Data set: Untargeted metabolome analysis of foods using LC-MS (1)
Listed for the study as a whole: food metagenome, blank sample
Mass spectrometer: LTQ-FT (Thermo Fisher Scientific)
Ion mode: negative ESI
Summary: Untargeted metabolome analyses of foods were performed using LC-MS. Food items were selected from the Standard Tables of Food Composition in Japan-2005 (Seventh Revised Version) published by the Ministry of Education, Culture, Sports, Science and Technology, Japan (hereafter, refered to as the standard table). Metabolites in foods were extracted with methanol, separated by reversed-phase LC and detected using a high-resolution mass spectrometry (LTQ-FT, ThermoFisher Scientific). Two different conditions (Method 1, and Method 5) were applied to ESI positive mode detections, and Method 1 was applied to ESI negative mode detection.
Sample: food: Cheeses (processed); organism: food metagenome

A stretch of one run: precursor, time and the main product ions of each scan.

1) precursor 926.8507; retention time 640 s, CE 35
317.227 185
384.853 186
588.937 102
656.518 999
724.890 257
860.179 705
861.045 992

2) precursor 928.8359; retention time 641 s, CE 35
520.925 165
595.904 154
656.359 149
664.613 150
724.628 296
791.463 41
792.558 999
830.992 137
859.697 50
860.988 576

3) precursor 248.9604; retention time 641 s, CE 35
112.850 999
180.952 265

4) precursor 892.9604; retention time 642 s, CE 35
452.839 149
485.036 35
495.293 60
520.709 156
529.693 74
620.677 88
688.620 300
689.387 32
733.007 74
756.880 999
824.680 562
876.634 194

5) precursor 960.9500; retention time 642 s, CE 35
621.052 460
688.286 81
689.142 150
756.304 132
806.840 133
824.569 999
825.350 209
892.025 280
892.983 634
926.215 332
943.490 175

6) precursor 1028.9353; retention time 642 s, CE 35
825.019 679
861.118 999
892.589 984

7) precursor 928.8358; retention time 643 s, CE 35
452.846 77
520.632 275
588.287 453
656.580 585
724.826 426
792.682 999
860.878 344

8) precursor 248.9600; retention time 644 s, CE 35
112.855 999
180.938 234

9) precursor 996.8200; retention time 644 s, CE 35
588.318 511
724.726 453
792.575 623
860.856 978
874.536 299
885.153 882
928.285 999
929.036 964
978.388 456

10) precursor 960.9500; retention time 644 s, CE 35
417.044 600
588.357 217
589.217 339
689.188 217
756.408 424
771.966 734
792.820 220
824.703 216
881.543 769
892.833 999
913.007 797
914.771 741

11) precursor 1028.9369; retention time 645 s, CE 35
697.439 298
960.757 999

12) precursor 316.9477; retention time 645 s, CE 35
112.959 54
180.896 198
248.963 999
